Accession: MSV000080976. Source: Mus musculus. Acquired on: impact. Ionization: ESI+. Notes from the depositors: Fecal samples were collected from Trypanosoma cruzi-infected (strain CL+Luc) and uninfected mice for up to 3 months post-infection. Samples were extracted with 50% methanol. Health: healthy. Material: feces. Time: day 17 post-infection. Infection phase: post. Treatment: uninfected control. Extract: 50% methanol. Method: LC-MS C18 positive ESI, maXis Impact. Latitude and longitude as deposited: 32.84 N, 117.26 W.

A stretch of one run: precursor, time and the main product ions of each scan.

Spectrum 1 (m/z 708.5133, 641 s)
mass/charge|relative abundance
706.4754|999
447.2936|965
117.0955|964
446.2863|808
563.3773|797
505.3358|793
679.4597|793
475.3075|779
706.8091|762
389.2522|746
621.4201|738
417.2657|737
409.2691|727
175.1367|724
695.4559|676
706.1395|672
504.3281|659
438.2902|628

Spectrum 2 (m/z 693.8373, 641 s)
mass/charge|relative abundance
117.0960|999
505.3358|999
447.2937|980
679.4605|945
175.1366|916
453.2949|872
621.4185|860
389.2536|830
424.2742|809
482.3144|777
409.2703|752
651.4315|749
438.2881|747
563.3754|739
419.2639|707
395.2539|656
467.3103|651
593.3883|648

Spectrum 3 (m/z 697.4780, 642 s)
mass/charge|relative abundance
697.4786|999
447.2951|84
453.2968|79
424.2732|72
117.0959|70
482.3164|67
505.3366|67
679.4613|65
419.2630|61
438.2914|61
563.3795|59
409.2696|57
621.4180|57
389.2538|56
467.3123|56
395.2550|56
651.4307|53
477.3059|51

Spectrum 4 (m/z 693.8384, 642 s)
mass/charge|relative abundance
447.2952|999
679.4615|874
117.0961|832
621.4205|787
505.3368|771
389.2534|750
424.2760|737
453.2975|724
651.4303|724
563.3779|711
175.1368|708
482.3167|706
438.2914|687
511.3387|663
409.2717|604
419.2628|600
477.3065|594
467.3112|584

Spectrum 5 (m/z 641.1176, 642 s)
mass/charge|relative abundance
447.2959|999
505.3364|791
563.3787|758
621.4225|696
389.2535|651
117.0961|566
409.2717|486
438.2923|413
175.1370|404
467.3125|352
380.2478|298
496.3333|295
331.2111|265
313.2031|264
233.1791|256
157.1267|252
87.0493|215
186.1288|214

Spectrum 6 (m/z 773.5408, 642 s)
mass/charge|relative abundance
117.0961|999
175.1369|959
770.5177|795
770.1824|775
233.1779|660
769.8481|643
99.0857|571
447.2955|535
679.4623|465
563.3795|456
505.3371|444
157.1257|440
115.0805|439
621.4216|423
454.2870|411
770.8523|410
737.5046|400
512.3273|399

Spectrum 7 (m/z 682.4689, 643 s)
mass/charge|relative abundance
682.4684|999
679.4611|106
447.2946|82
117.0959|68
563.3799|66
402.2617|64
621.4202|64
662.7889|61
389.2534|60
505.3369|59
431.2819|59
460.3041|57
380.2483|57
663.1197|57
409.2708|52
665.4475|50
175.1375|49
433.2797|47

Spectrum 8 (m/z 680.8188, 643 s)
mass/charge|relative abundance
677.7971|999
677.4612|959
678.4586|838
447.2968|688
677.7130|648
678.7022|632
505.3365|612
117.0958|571
678.1307|559
621.4211|500
563.3778|491
175.1373|481
677.9601|433
491.3206|422
665.4479|419
678.9535|417
433.2808|406
549.3635|393

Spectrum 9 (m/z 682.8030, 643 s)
mass/charge|relative abundance
682.8034|999
679.4631|99
117.0963|93
431.2834|92
447.2948|91
505.3378|84
438.2913|83
460.3046|82
433.2812|79
621.4235|76
489.3245|72
175.1374|70
665.4478|69
563.3802|66
467.3107|66
402.2640|66
409.2706|65
389.2537|64

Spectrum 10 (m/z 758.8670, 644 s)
mass/charge|relative abundance
755.5079|999
755.8474|987
117.0962|967
175.1371|754
756.1852|651
157.1279|552
490.3170|520
99.0859|519
756.5129|487
447.2950|472
755.1746|466
621.4236|456
679.4602|450
505.3354|425
737.5043|404
233.1788|374
563.3766|371
607.4041|359

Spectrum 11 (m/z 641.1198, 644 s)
mass/charge|relative abundance
447.2956|999
505.3387|973
563.3785|815
389.2543|793
621.4208|713
117.0959|597
409.2707|562
175.1373|523
438.2913|503
467.3126|390
380.2510|367
496.3321|356
233.1799|334
331.2121|293
371.2432|285
313.2016|254
467.8139|253
157.1266|248

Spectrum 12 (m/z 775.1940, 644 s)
mass/charge|relative abundance
775.1946|999
117.0953|82
175.1382|64
447.2940|58
505.3371|54
512.3315|54
679.4610|53
737.5055|52
454.2879|51
621.4216|47
409.2706|47
99.0850|44
563.3779|44
389.2557|43
157.1272|41
483.3074|41
233.1783|40
570.3715|39
